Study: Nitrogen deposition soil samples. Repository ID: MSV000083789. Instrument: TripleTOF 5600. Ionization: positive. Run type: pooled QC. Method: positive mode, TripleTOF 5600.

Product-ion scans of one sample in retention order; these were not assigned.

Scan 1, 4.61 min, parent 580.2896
MZ | 46.0678 | 69.0365 | 147.0323 | 173.0764 | 177.0527 | 234.1322 | 236.1563 | 259.1262 | 277.1232 | 281.0529 | 301.1395 | 345.1457 | 350.2287 | 353.1038 | 363.1658 | 383.1570 | 527.2789 | 534.2718 | 545.3141 | 545.3356 | 562.2059 | 580.2969
rel. int. | 6 | 9 | 8 | 11 | 9 | 8 | 11 | 21 | 11 | 6 | 15 | 10 | 10 | 6 | 10 | 13 | 24 | 8 | 8 | 12 | 43 | 100

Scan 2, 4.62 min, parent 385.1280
MZ | 214.1707 | 255.0645 | 311.0435 | 367.1221
rel. int. | 4 | 14 | 5 | 100

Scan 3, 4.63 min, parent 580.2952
MZ | 46.0685 | 69.0339 | 87.0480 | 155.0702 | 236.1662 | 261.1252 | 301.1506 | 345.1532 | 363.1647 | 367.1390 | 367.2215 | 431.1769 | 443.1385 | 449.2009 | 517.1842 | 527.2740 | 535.2441 | 580.2922
rel. int. | 7 | 4 | 1 | 22 | 5 | 2 | 17 | 11 | 4 | 10 | 8 | 11 | 2 | 12 | 7 | 2 | 4 | 100

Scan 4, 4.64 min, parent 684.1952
MZ | 73.0512 | 207.0327 | 221.0821 | 221.0901 | 266.9996 | 281.0482 | 315.1246 | 335.0853 | 335.1028 | 341.0186 | 355.0479 | 355.0696 | 367.1244 | 385.1196 | 429.0948 | 684.2037
rel. int. | 9 | 21 | 24 | 13 | 17 | 11 | 4 | 25 | 19 | 100 | 12 | 50 | 69 | 8 | 77 | 94

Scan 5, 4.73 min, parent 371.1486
MZ | 73.0484 | 93.0708 | 107.0489 | 123.0441 | 129.0594 | 133.0133 | 147.0431 | 147.0670 | 222.9415 | 248.9955 | 250.9662 | 265.0217 | 265.0389 | 266.9990 | 268.9843 | 278.9821 | 281.0535 | 308.2222 | 311.0917 | 353.1043 | 355.0703 | 371.1511
rel. int. | 58 | 4 | 5 | 33 | 17 | 4 | 6 | 5 | 12 | 10 | 54 | 12 | 8 | 100 | 13 | 9 | 30 | 13 | 9 | 11 | 37 | 15

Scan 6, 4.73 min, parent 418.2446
MZ | 46.0672 | 46.0736 | 111.0451 | 123.0410 | 418.2482
rel. int. | 6 | 28 | 4 | 4 | 100

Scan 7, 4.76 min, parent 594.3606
MZ | 73.0475 | 110.0737 | 197.1006 | 225.1045 | 302.1557 | 306.1585 | 321.1386 | 356.0646 | 394.2416 | 566.3454 | 576.3437 | 576.3759
rel. int. | 31 | 52 | 15 | 23 | 36 | 18 | 37 | 29 | 41 | 37 | 100 | 12

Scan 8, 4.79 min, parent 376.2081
MZ | 46.0662 | 91.0597 | 187.1096 | 318.0671 | 343.0740 | 346.0591
rel. int. | 9 | 39 | 74 | 72 | 100 | 75

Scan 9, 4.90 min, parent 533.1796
MZ | 102.0430 | 137.0599 | 161.0540 | 161.0637 | 177.0560 | 215.0644 | 259.0794 | 261.0919 | 263.0686 | 277.0851 | 279.0986 | 289.0802 | 307.0946 | 321.1181 | 339.1234 | 369.1141 | 515.2547
rel. int. | 5 | 9 | 6 | 6 | 12 | 2 | 7 | 15 | 3 | 8 | 31 | 25 | 100 | 25 | 54 | 3 | 4

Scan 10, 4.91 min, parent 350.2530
MZ | 46.0696 | 72.0832 | 81.0710 | 91.0570 | 95.0844 | 109.0994 | 135.0655 | 135.0770 | 279.2312 | 297.2377 | 350.2535
rel. int. | 100 | 6 | 28 | 20 | 33 | 21 | 24 | 8 | 57 | 35 | 13

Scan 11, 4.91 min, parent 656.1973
MZ | 493.1114 | 579.1562 | 621.1861 | 639.1307 | 639.1543 | 639.1810 | 639.2211
rel. int. | 16 | 89 | 5 | 5 | 100 | 40 | 9

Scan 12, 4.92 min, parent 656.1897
MZ | 297.1026 | 429.1230 | 491.1515 | 535.1450 | 537.1432 | 537.1694 | 565.1404 | 579.1524 | 639.1319 | 639.1705
rel. int. | 8 | 5 | 8 | 8 | 3 | 8 | 9 | 6 | 15 | 100

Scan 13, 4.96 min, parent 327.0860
MZ | 67.0532 | 71.0480 | 93.0696 | 98.9827 | 107.0819 | 152.0621 | 174.9883 | 181.0117 | 265.0545 | 281.0209 | 281.0422 | 281.0590 | 294.0443 | 310.2344 | 327.0830
rel. int. | 13 | 7 | 4 | 67 | 4 | 10 | 11 | 6 | 54 | 7 | 21 | 41 | 7 | 7 | 100

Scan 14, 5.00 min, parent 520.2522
MZ | 46.0667 | 95.0854 | 113.1003 | 147.0615 | 158.9982 | 161.0581 | 177.0485 | 186.0544 | 193.0871 | 281.0420 | 282.0542 | 467.2984 | 503.2084 | 503.2781 | 520.2491
rel. int. | 3 | 5 | 10 | 12 | 6 | 15 | 10 | 13 | 100 | 12 | 25 | 16 | 11 | 38 | 6

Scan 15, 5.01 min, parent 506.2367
MZ | 105.0766 | 135.0870 | 136.0522 | 137.0947 | 148.0501 | 162.0648 | 179.0680 | 185.1290 | 207.0634 | 337.0999 | 337.1180 | 369.1243 | 369.1425 | 471.3155 | 506.2327
rel. int. | 6 | 3 | 14 | 14 | 16 | 11 | 54 | 8 | 77 | 92 | 35 | 17 | 100 | 26 | 67

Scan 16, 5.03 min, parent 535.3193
MZ | 95.0882 | 130.0648 | 133.1044 | 147.0650 | 204.1044 | 217.1232 | 257.1372 | 281.0523 | 301.1663 | 323.1151 | 445.2545 | 464.2684 | 481.2853 | 499.2864 | 500.2867 | 503.1022 | 503.1245 | 517.3036 | 517.3283 | 518.2252 | 518.2416 | 535.3222
rel. int. | 24 | 61 | 11 | 10 | 12 | 12 | 44 | 58 | 11 | 11 | 26 | 13 | 20 | 69 | 14 | 14 | 14 | 100 | 33 | 28 | 9 | 47

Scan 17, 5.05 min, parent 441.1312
MZ | 157.0999 | 219.0780 | 247.0757 | 261.0928 | 273.0150 | 293.0698 | 295.2192 | 299.0409 | 309.1912 | 321.1059 | 327.0650 | 348.1092 | 349.1196 | 350.1158 | 352.1444 | 357.1117 | 384.1315 | 395.0836 | 397.1386 | 397.1574 | 405.2709 | 441.1364
rel. int. | 11 | 9 | 5 | 7 | 10 | 18 | 23 | 5 | 5 | 14 | 12 | 13 | 73 | 6 | 9 | 6 | 9 | 12 | 93 | 12 | 9 | 100

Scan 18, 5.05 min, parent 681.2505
MZ | 107.0452 | 147.0443 | 161.0559 | 179.0660 | 181.0532 | 191.0723 | 193.0884 | 209.0778 | 337.1013 | 383.1038 | 385.1370 | 514.2290 | 521.1367 | 663.1829 | 664.3965 | 681.2455 | 681.2603
rel. int. | 12 | 46 | 7 | 38 | 5 | 37 | 37 | 11 | 14 | 15 | 23 | 9 | 17 | 30 | 20 | 100 | 40

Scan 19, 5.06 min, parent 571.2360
MZ | 195.0615 | 209.0744 | 213.0726 | 281.0960 | 295.1104 | 295.1208 | 299.1112 | 367.1383 | 381.1494 | 385.1501 | 467.1760 | 571.2296
rel. int. | 3 | 9 | 4 | 11 | 3 | 8 | 5 | 3 | 4 | 3 | 8 | 100

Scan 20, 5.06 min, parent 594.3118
MZ | 46.0687 | 69.0348 | 155.0706 | 259.1110 | 291.1411 | 345.1517 | 463.2157 | 531.2209
rel. int. | 45 | 26 | 29 | 12 | 26 | 58 | 100 | 54

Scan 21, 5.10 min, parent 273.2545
MZ | 46.0667 | 67.0605 | 81.0680 | 95.0852
rel. int. | 100 | 16 | 88 | 77

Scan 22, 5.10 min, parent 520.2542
MZ | 147.0467 | 203.0843 | 221.0805 | 263.1130 | 276.0819 | 282.0478 | 291.1002 | 291.1085 | 293.0765 | 323.1278 | 327.9642 | 383.1355 | 383.1529 | 383.1659 | 411.2925 | 449.2657 | 485.2853 | 485.3382 | 520.2504
rel. int. | 9 | 7 | 7 | 20 | 12 | 20 | 43 | 21 | 12 | 100 | 26 | 29 | 7 | 14 | 5 | 5 | 27 | 27 | 11

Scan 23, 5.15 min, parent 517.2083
MZ | 133.0605 | 137.0598 | 145.0279 | 173.0885 | 177.0563 | 179.0713 | 181.0466 | 205.0830 | 205.0942 | 207.0649 | 208.0774 | 233.0861 | 309.1312 | 383.1232 | 415.1285 | 415.1501
rel. int. | 12 | 16 | 16 | 13 | 39 | 14 | 18 | 15 | 5 | 100 | 5 | 10 | 27 | 13 | 7 | 21

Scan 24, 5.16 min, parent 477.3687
MZ | 131.0875 | 188.1496 | 250.1784 | 325.2231 | 459.2435
rel. int. | 2 | 2 | 100 | 3 | 2

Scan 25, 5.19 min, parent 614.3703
MZ | 81.0688 | 105.0703 | 121.0641 | 129.0562 | 175.1489 | 211.1602 | 223.1028 | 228.1973 | 336.2424 | 387.1727 | 473.1667 | 614.3681
rel. int. | 2 | 42 | 54 | 11 | 7 | 25 | 34 | 100 | 14 | 54 | 5 | 19

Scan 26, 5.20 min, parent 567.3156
MZ | 72.0791 | 421.2070 | 536.7976 | 545.8181 | 567.3124
rel. int. | 4 | 19 | 11 | 11 | 100

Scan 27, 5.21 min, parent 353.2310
MZ | 81.0712 | 83.0518 | 91.0569 | 93.0728 | 165.0739 | 199.1114 | 275.1041 | 291.1921 | 308.2170 | 353.2265
rel. int. | 3 | 3 | 9 | 6 | 4 | 13 | 5 | 16 | 6 | 100

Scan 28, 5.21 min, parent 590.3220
MZ | 110.0707 | 173.0744 | 178.1315 | 199.1761 | 206.1259 | 223.1562 | 227.1776 | 251.1453 | 251.1543 | 251.1996 | 279.1471 | 291.2137 | 346.1988 | 346.2301 | 364.2393 | 392.2311 | 449.3150 | 470.1985 | 477.3091 | 562.3932 | 562.4114 | 590.3195
rel. int. | 39 | 13 | 14 | 29 | 11 | 49 | 23 | 12 | 28 | 50 | 21 | 17 | 14 | 73 | 41 | 48 | 48 | 39 | 100 | 36 | 30 | 49

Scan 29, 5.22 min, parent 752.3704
MZ | 46.0660 | 46.0753 | 155.0698 | 155.0804 | 241.0984 | 259.1179 | 309.1079 | 327.1438 | 345.1551 | 363.1652 | 465.1905 | 752.3712
rel. int. | 1 | 4 | 7 | 2 | 2 | 7 | 4 | 4 | 13 | 4 | 5 | 100

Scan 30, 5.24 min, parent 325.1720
MZ | 71.9572 | 84.9599 | 93.0680 | 110.9759 | 111.0420 | 112.9875 | 119.0227 | 145.1049 | 165.0580 | 177.0605 | 181.0597 | 195.0634 | 289.1482 | 307.1582
rel. int. | 7 | 8 | 4 | 14 | 5 | 3 | 5 | 7 | 15 | 4 | 4 | 20 | 72 | 100

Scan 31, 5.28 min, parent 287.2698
MZ | 46.0677 | 69.0707 | 79.0585 | 81.0726 | 95.0882 | 143.0780 | 189.1663 | 225.1846 | 242.2079 | 243.2034
rel. int. | 18 | 5 | 15 | 17 | 15 | 15 | 71 | 100 | 27 | 13

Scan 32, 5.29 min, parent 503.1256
MZ | 119.0475 | 173.1062 | 262.1776 | 264.1866 | 264.2050 | 274.0837 | 332.0868 | 359.1107 | 359.1246 | 360.1270 | 371.1142 | 371.1255 | 376.1403 | 387.1065 | 387.1204 | 388.1093 | 388.1286 | 403.1481 | 416.1173 | 431.1184 | 431.1366 | 457.3117
rel. int. | 6 | 10 | 9 | 12 | 21 | 19 | 14 | 32 | 7 | 7 | 11 | 4 | 4 | 4 | 7 | 35 | 56 | 59 | 50 | 24 | 100 | 28

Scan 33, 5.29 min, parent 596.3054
MZ | 85.0636 | 131.0487 | 137.0582 | 147.0367 | 153.0599 | 155.1112 | 161.0615 | 163.0740 | 179.0687 | 187.0769 | 215.0690 | 233.0754 | 293.0725 | 295.0998 | 307.0941 | 317.1371 | 321.1226 | 325.1056 | 339.1204 | 409.1545 | 441.1972 | 596.3034
rel. int. | 10 | 13 | 12 | 8 | 5 | 11 | 22 | 43 | 28 | 12 | 17 | 6 | 7 | 18 | 34 | 100 | 11 | 34 | 41 | 9 | 96 | 10

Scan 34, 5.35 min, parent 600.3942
MZ | 86.0981 | 231.1672 | 231.1789 | 325.2154 | 353.1896 | 353.2111 | 370.2369 | 565.3665 | 583.3567
rel. int. | 8 | 5 | 21 | 19 | 20 | 53 | 14 | 100 | 38

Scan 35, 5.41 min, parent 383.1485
MZ | 81.0716 | 107.0469 | 107.0569 | 127.0779 | 134.0674 | 135.0529 | 137.0611 | 151.0371 | 191.0335 | 217.0510 | 220.0903 | 259.0966 | 302.1866 | 325.0652 | 327.0645 | 327.0901 | 376.2470 | 383.1466
rel. int. | 4 | 7 | 10 | 8 | 8 | 5 | 87 | 9 | 39 | 10 | 7 | 19 | 33 | 13 | 9 | 100 | 5 | 39

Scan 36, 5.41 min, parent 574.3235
MZ | 44.0504 | 86.0965 | 149.0238 | 429.7434 | 530.8097 | 552.8109 | 565.8171 | 566.2960 | 574.3255
rel. int. | 1 | 5 | 3 | 11 | 12 | 5 | 22 | 9 | 100

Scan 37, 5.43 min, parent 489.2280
MZ | 69.0351 | 79.0555 | 80.0515 | 83.0514 | 105.0711 | 111.0441 | 119.0504 | 121.0653 | 247.0980 | 249.1139 | 369.1695 | 489.2253
rel. int. | 2 | 2 | 4 | 3 | 100 | 2 | 13 | 3 | 2 | 12 | 6 | 11

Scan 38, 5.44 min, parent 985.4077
MZ | 105.0707 | 226.0659 | 286.0966 | 346.1251 | 404.8804 | 406.1527 | 406.6525 | 409.1647 | 425.1330 | 485.1615 | 497.1344 | 599.2375 | 599.7416 | 792.3279 | 792.8362
rel. int. | 3 | 4 | 18 | 30 | 4 | 100 | 21 | 3 | 8 | 3 | 3 | 73 | 19 | 7 | 3

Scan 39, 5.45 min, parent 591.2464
MZ | 83.0527 | 105.0701 | 115.0335 | 121.0646 | 136.0377 | 158.0494 | 163.0743 | 169.0372 | 187.0472 | 203.9432 | 204.1227 | 205.0723 | 218.0780 | 225.0625 | 241.0560 | 278.1057 | 338.1385 | 361.1137 | 398.1600 | 398.6614 | 399.2455 | 481.1801
rel. int. | 6 | 46 | 6 | 16 | 14 | 100 | 9 | 11 | 9 | 10 | 8 | 7 | 84 | 6 | 33 | 80 | 67 | 21 | 33 | 11 | 14 | 6

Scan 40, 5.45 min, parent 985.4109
MZ | 105.0700 | 226.0661 | 286.0959 | 346.1232 | 406.1535 | 406.6557 | 409.1561 | 425.1418 | 497.1443 | 599.2365 | 599.7496 | 792.3262 | 985.3977
rel. int. | 3 | 4 | 21 | 31 | 100 | 18 | 3 | 3 | 3 | 75 | 23 | 3 | 4

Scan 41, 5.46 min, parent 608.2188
MZ | 103.0541 | 105.0714 | 121.0658 | 122.0663 | 175.0174 | 175.0269 | 175.0735 | 295.0748 | 349.0470 | 383.1406 | 387.1807 | 443.0999
rel. int. | 6 | 100 | 25 | 23 | 17 | 17 | 6 | 7 | 31 | 16 | 8 | 9

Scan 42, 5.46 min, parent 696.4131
MZ | 105.0759 | 121.0646 | 257.1896 | 274.2281 | 275.1972 | 275.2137 | 292.2266 | 293.2126 | 310.2429 | 409.1586 | 409.1779 | 410.1649
rel. int. | 2 | 3 | 14 | 5 | 17 | 7 | 100 | 21 | 40 | 5 | 3 | 5

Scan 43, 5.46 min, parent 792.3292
MZ | 105.0705 | 106.0742 | 121.0653 | 122.0694 | 129.0558 | 147.0650 | 267.1222 | 268.1268 | 269.1290 | 281.1030 | 282.1077 | 286.0956 | 346.1256 | 370.1779 | 387.1815 | 388.1846 | 389.1876 | 404.2083 | 405.2109 | 406.1528 | 406.2121 | 599.2365
rel. int. | 42 | 13 | 14 | 4 | 2 | 5 | 10 | 8 | 2 | 3 | 2 | 4 | 4 | 3 | 46 | 100 | 68 | 16 | 25 | 9 | 16 | 4

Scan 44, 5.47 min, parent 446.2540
MZ | 60.0829 | 69.0343 | 103.0555 | 105.0696 | 119.0497 | 121.0636 | 129.0593 | 131.0906 | 387.1702 | 387.1858 | 393.2641 | 446.2591
rel. int. | 75 | 7 | 5 | 100 | 4 | 51 | 10 | 8 | 18 | 18 | 14 | 30

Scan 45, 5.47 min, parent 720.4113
MZ | 263.0903 | 333.2345 | 334.2375 | 387.1755 | 387.1939 | 409.1654 | 685.3798 | 703.3760 | 703.4117
rel. int. | 3 | 14 | 100 | 3 | 4 | 44 | 3 | 5 | 11

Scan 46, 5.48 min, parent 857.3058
MZ | 185.0098 | 409.1660 | 425.1264 | 471.1340 | 471.2089 | 811.3062 | 857.3079
rel. int. | 2 | 2 | 17 | 100 | 2 | 13 | 6

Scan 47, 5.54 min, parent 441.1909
MZ | 77.0366 | 86.0958 | 121.1036 | 137.0597 | 151.0352 | 183.1146 | 187.0779 | 199.1496 | 215.0700 | 247.0875 | 258.0597 | 260.0933 | 261.0913 | 307.0948 | 309.1083 | 321.1050 | 321.1186 | 321.1303 | 327.1238 | 339.1184 | 357.1404 | 441.1903
rel. int. | 6 | 9 | 5 | 53 | 9 | 13 | 10 | 3 | 79 | 17 | 12 | 8 | 36 | 58 | 13 | 13 | 7 | 13 | 13 | 14 | 32 | 100

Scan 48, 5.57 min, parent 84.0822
MZ | 41.0412 | 42.0365 | 43.0569 | 57.9373
rel. int. | 36 | 100 | 15 | 4

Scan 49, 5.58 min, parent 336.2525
MZ | 91.0548 | 93.0666 | 93.0727 | 318.2267
rel. int. | 8 | 12 | 8 | 100

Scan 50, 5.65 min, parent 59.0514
MZ | 41.0419 | 42.0166 | 43.0211 | 44.0296 | 53.0068 | 54.0115 | 59.0511
rel. int. | 8 | 14 | 100 | 6 | 2 | 2 | 17

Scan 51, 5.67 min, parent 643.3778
MZ | 266.1543 | 278.2466 | 294.1870 | 296.2539 | 296.2664 | 330.1733 | 331.1685 | 332.2239 | 334.2214 | 334.2408 | 365.2155 | 365.2317 | 478.3225 | 625.3810
rel. int. | 5 | 10 | 39 | 22 | 22 | 16 | 10 | 44 | 10 | 26 | 41 | 27 | 12 | 100

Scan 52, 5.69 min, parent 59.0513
MZ | 41.0410 | 42.0134 | 43.0198 | 44.0280 | 53.0046 | 53.9998 | 59.0520
rel. int. | 7 | 11 | 100 | 5 | 7 | 2 | 6

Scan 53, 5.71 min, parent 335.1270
MZ | 93.0713 | 278.0955 | 317.2021 | 335.1304
rel. int. | 5 | 16 | 4 | 100

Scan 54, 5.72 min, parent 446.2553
MZ | 93.0665 | 105.0709 | 119.0858 | 121.0624
rel. int. | 10 | 50 | 100 | 53

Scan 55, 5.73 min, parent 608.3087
MZ | 133.0619 | 151.0395 | 153.0495 | 203.0685 | 274.2718 | 295.0933 | 323.0883 | 330.1754 | 337.1193 | 355.1088 | 355.1403 | 373.1301 | 457.1778 | 457.2081
rel. int. | 4 | 30 | 13 | 15 | 11 | 18 | 28 | 6 | 13 | 29 | 20 | 100 | 85 | 22

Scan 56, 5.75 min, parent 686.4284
MZ | 86.0930 | 101.0685 | 183.1132 | 259.1015 | 274.2774 | 275.2701 | 276.1325 | 296.2516 | 318.3015 | 409.2477 | 423.2654 | 429.2286 | 477.3055 | 494.3245 | 522.3237 | 528.3347 | 573.3385 | 651.3174 | 658.4199 | 669.3843 | 669.4232 | 686.4294
rel. int. | 3 | 3 | 2 | 7 | 59 | 7 | 17 | 2 | 22 | 12 | 21 | 3 | 6 | 16 | 36 | 13 | 10 | 7 | 7 | 15 | 22 | 100

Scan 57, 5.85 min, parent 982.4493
MZ | 69.0354 | 155.0702 | 191.0923 | 241.1076 | 259.1181 | 327.1384 | 345.1516 | 413.1854 | 431.1703 | 431.1984 | 449.1955 | 499.2192 | 517.2092 | 517.2458 | 535.2474 | 585.2635 | 603.2719 | 775.3405 | 879.3671 | 982.4443
rel. int. | 1 | 15 | 2 | 7 | 11 | 10 | 7 | 1 | 3 | 6 | 2 | 1 | 6 | 4 | 4 | 2 | 6 | 1 | 1 | 100

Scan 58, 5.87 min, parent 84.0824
MZ | 41.0295 | 41.0419 | 41.0508 | 42.0367 | 43.0565 | 54.0133
rel. int. | 4 | 19 | 4 | 100 | 17 | 2

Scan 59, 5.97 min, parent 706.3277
MZ | 69.0355 | 155.0705 | 241.0962 | 242.2538 | 243.2515 | 290.2709 | 291.2721 | 292.2245 | 292.2753 | 327.1459 | 334.2253 | 345.1633 | 413.1891 | 431.1880 | 437.1927 | 499.2186 | 689.2889 | 689.3196 | 706.3257
rel. int. | 6 | 12 | 2 | 4 | 4 | 100 | 95 | 2 | 38 | 5 | 2 | 3 | 3 | 4 | 20 | 4 | 3 | 2 | 22

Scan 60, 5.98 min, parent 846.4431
MZ | 119.0860 | 135.0806 | 281.1390 | 295.1202 | 415.2114 | 432.2389
rel. int. | 24 | 7 | 8 | 2 | 100 | 26

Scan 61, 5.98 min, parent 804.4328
MZ | 119.0859 | 135.0802 | 242.2459 | 281.1382 | 290.2721 | 295.1186 | 331.1516 | 390.2369 | 397.1966 | 415.2112 | 416.2177 | 432.2386
rel. int. | 30 | 7 | 3 | 9 | 18 | 3 | 3 | 2 | 4 | 100 | 5 | 25

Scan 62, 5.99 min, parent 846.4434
MZ | 119.0865 | 135.0815 | 281.1393 | 295.1195 | 397.2026 | 415.2119 | 416.2155 | 432.2393
rel. int. | 24 | 8 | 11 | 3 | 3 | 100 | 14 | 25

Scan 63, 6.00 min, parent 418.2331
MZ | 46.0694 | 91.0523 | 91.0651 | 92.0562 | 101.0535 | 106.0710 | 107.0866 | 108.0862 | 111.0411 | 118.0744 | 119.0847 | 120.0871 | 121.0918 | 122.0939 | 129.0479 | 135.0790 | 137.0860 | 201.1113
rel. int. | 5 | 6 | 8 | 8 | 16 | 6 | 12 | 8 | 6 | 9 | 100 | 92 | 21 | 9 | 7 | 18 | 9 | 3
